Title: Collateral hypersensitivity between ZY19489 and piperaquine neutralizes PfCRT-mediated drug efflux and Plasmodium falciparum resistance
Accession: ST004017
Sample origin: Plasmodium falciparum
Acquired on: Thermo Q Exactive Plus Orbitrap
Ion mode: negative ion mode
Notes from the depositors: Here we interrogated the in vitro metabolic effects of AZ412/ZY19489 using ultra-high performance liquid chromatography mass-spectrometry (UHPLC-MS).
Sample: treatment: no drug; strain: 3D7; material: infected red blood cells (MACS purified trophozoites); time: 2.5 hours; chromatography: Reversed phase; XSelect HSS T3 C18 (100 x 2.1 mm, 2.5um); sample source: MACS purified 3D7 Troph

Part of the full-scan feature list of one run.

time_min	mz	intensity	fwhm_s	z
19.95	433.272	8.9e4	54	-
19.95	753.449	8.4e4	3	-
19.95	448.175	8.2e4	3	-
19.95	283.192	8.1e4	15	-
19.95	294.203	7.4e4	3	-
19.95	594.965	7.2e4	3	-
19.95	393.350	6.8e4	4	-
19.95	389.223	6.1e4	6	-
19.95	369.249	1.5e5	10	-
19.95	539.445	1.1e5	2	-
19.95	473.232	9.5e4	3	-
19.95	474.372	9.2e4	5	-
19.95	527.204	8.7e4	3	-
19.95	413.340	7.1e4	14	-
19.95	407.270	7.0e4	10	-
19.95	415.229	6.9e4	2	-
19.95	504.412	6.0e4	5	-
19.95	285.227	5.9e4	3	-
19.96	617.456	5.6e5	3	1
19.96	279.209	4.8e5	7	1
19.96	318.185	3.4e5	7	1
19.96	364.212	2.4e5	5	-
19.96	650.477	9.3e4	6	-
19.96	561.393	7.9e4	5	-
19.96	455.278	7.7e4	9	-
19.96	335.243	7.0e4	7	-
19.96	636.498	7.0e4	4	-
19.96	264.161	5.8e4	6	-
19.97	399.324	5.5e5	41	1
19.97	308.201	4.0e5	5	-
19.97	379.262	2.5e5	34	1
19.97	619.472	1.5e5	5	-
19.97	378.197	1.3e5	5	-
19.97	555.440	1.2e5	5	-
19.97	336.197	1.2e5	8	-
19.97	634.482	1.2e5	5	-
19.97	404.222	9.4e4	5	-
19.97	416.226	9.3e4	4	-
19.97	347.256	8.7e4	5	-
19.97	405.290	8.5e4	4	-
19.97	386.241	8.1e4	4	-
19.97	535.413	7.8e4	3	-
19.97	707.253	6.1e4	3	-
19.98	310.198	1.1e5	5	-
19.98	414.230	1.0e5	5	-
19.98	413.233	6.5e4	3	-
19.99	321.219	5.2e5	6	1
19.99	320.224	5.2e5	9	1
19.99	357.197	1.6e5	5	-
19.99	470.398	1.5e5	7	-
19.99	473.397	9.9e4	12	-
19.99	393.249	6.6e4	5	-
19.99	365.319	5.8e4	3	-
20.00	647.346	4.0e5	5	1
20.00	372.232	3.3e5	7	-
20.00	383.329	2.6e5	5	1
20.00	330.209	1.6e5	7	-
20.00	374.230	1.3e5	6	-
20.00	271.192	9.3e4	4	-
20.00	455.423	9.0e4	13	-
20.00	525.429	8.6e4	21	-
20.00	407.251	7.0e4	8	-
20.00	353.319	6.5e4	4	-
20.01	437.304	3.6e5	34	1
20.01	375.243	1.7e5	15	-
20.01	696.415	1.1e5	7	-
20.01	374.235	7.6e4	5	-
20.01	257.196	7.3e4	5	-
20.01	415.239	6.8e4	4	-
20.01	418.262	6.3e4	21	-
20.01	377.240	6.0e4	4	-
20.02	403.275	4.0e5	6	1
20.02	252.198	3.1e5	7	1
20.02	392.246	2.4e5	9	-
20.02	318.209	1.8e5	9	-
20.02	439.283	1.7e5	24	-
20.02	331.240	1.2e5	7	-
20.02	431.314	6.4e4	11	-
20.02	350.254	5.7e4	3	-
20.03	370.261	3.5e5	14	-
20.03	378.230	2.3e5	10	1
20.03	286.203	2.0e5	7	-
20.03	385.228	8.5e4	28	-
20.03	302.198	6.7e4	10	-
20.03	329.218	5.9e4	5	-
20.04	306.209	2.8e5	6	1
20.04	307.204	1.9e5	5	-
20.04	356.282	1.7e5	6	-
20.04	334.204	1.0e5	64	-
20.04	331.217	1.0e5	8	-
20.04	440.359	9.2e4	9	-
20.04	436.272	8.2e4	63	-
20.04	459.113	8.1e4	3	-
20.04	362.218	6.6e4	3	-
20.04	346.225	6.0e4	10	-
20.04	394.280	5.8e4	9	-
20.05	919.234	3.8e5	5	1
20.05	385.309	2.3e5	8	-
20.05	295.240	2.0e5	9	-
20.05	314.271	1.5e5	13	-
20.05	361.209	1.2e5	5	-
20.05	386.293	1.1e5	5	-
20.05	420.296	8.5e4	20	-
20.05	358.317	8.2e4	6	-
20.05	464.323	6.6e4	6	-
20.05	451.172	6.6e4	4	-
20.05	392.229	6.5e4	3	-
20.05	382.225	6.0e4	5	-
20.06	283.240	3.4e5	6	1
20.06	359.212	3.3e5	5	-
20.06	409.272	3.1e5	43	1
20.06	291.161	2.1e5	9	-
20.06	390.262	1.5e5	6	-
20.06	403.262	1.3e5	12	-
20.06	398.275	1.2e5	22	-
20.06	391.262	1.2e5	33	-
20.06	290.177	9.4e4	14	-
20.06	371.265	8.2e4	7	-
20.06	276.055	8.0e4	28	-
20.06	410.304	7.3e4	14	-
20.06	410.293	7.1e4	13	-
20.06	304.193	7.1e4	8	-
20.06	542.455	7.0e4	8	-
20.06	460.208	6.4e4	4	-
20.06	442.330	6.4e4	3	-
20.06	372.252	6.3e4	13	-
20.07	408.277	3.4e5	6	1
20.07	288.219	3.3e5	5	-
20.07	319.217	2.7e5	6	-
20.07	362.235	2.5e5	6	-
20.07	250.182	1.9e5	9	-
20.07	490.367	1.5e5	5	-
20.07	398.212	1.3e5	5	-
20.07	320.308	1.3e5	6	-
20.07	422.257	1.1e5	9	-
20.07	350.283	1.0e5	6	-
20.07	293.144	1.0e5	5	-
20.07	494.398	9.9e4	5	-
20.07	298.240	8.7e4	12	-
20.07	309.256	8.6e4	8	-
20.07	321.214	8.6e4	5	-
20.07	439.242	7.5e4	2	-
20.07	424.328	6.5e4	6	-
20.07	440.323	6.5e4	18	-
20.07	392.259	6.2e4	5	-
20.07	416.278	6.0e4	5	-
20.07	486.429	5.9e4	3	-
20.07	497.325	5.9e4	6	-
20.08	489.215	2.9e5	6	1
20.08	380.330	9.8e4	5	-
20.08	677.420	7.3e4	2	-
20.09	527.435	2.7e5	3	1
20.09	460.333	1.2e5	6	-
20.09	438.245	6.4e4	2	-
20.10	432.869	5.6e5	5	-
20.10	492.891	5.0e5	5	1
20.10	484.377	4.8e5	6	1
20.10	425.340	4.6e5	7	1
20.10	464.852	3.6e5	5	-
20.10	466.849	3.4e5	5	-
20.10	318.906	2.7e5	5	-
20.10	316.909	2.3e5	5	-
20.10	279.234	1.8e5	14	-
20.10	468.846	1.7e5	5	-
20.10	474.881	1.7e5	5	-
20.10	333.196	1.7e5	6	-
20.10	253.193	1.5e5	8	-
20.10	462.855	1.5e5	5	-
20.10	434.866	1.3e5	4	-
20.10	320.903	1.2e5	4	-
20.10	393.272	9.8e4	13	-
20.10	407.329	9.7e4	18	-
20.10	392.278	7.5e4	10	-
20.10	470.361	7.3e4	13	-
20.10	362.247	6.1e4	11	-
20.10	301.214	5.9e4	9	-
20.10	491.871	5.8e4	2	-
20.10	485.361	5.7e4	9	-
20.11	441.298	3.4e5	8	1
20.11	476.878	1.2e5	5	-
20.11	635.551	1.0e5	4	-
20.11	307.042	9.3e4	36	-
20.11	413.275	5.8e4	5	-
20.12	302.235	6.1e5	5	1
20.12	424.345	2.7e5	6	1
20.12	334.180	1.6e5	6	-
20.12	451.283	1.5e5	41	-
20.12	386.276	1.1e5	10	-
20.12	476.358	8.8e4	5	-
20.12	437.267	6.3e4	51	-
20.13	441.371	1.9e5	6	-
20.13	477.354	1.8e5	6	-
20.13	395.257	1.4e5	41	-
20.13	920.425	1.1e5	6	-
20.13	417.277	1.1e5	57	-
20.13	344.225	9.7e4	16	-
20.13	254.250	7.6e4	4	-
20.13	386.212	7.5e4	8	-
20.14	404.282	5.0e5	6	1
20.14	354.266	4.5e5	7	1
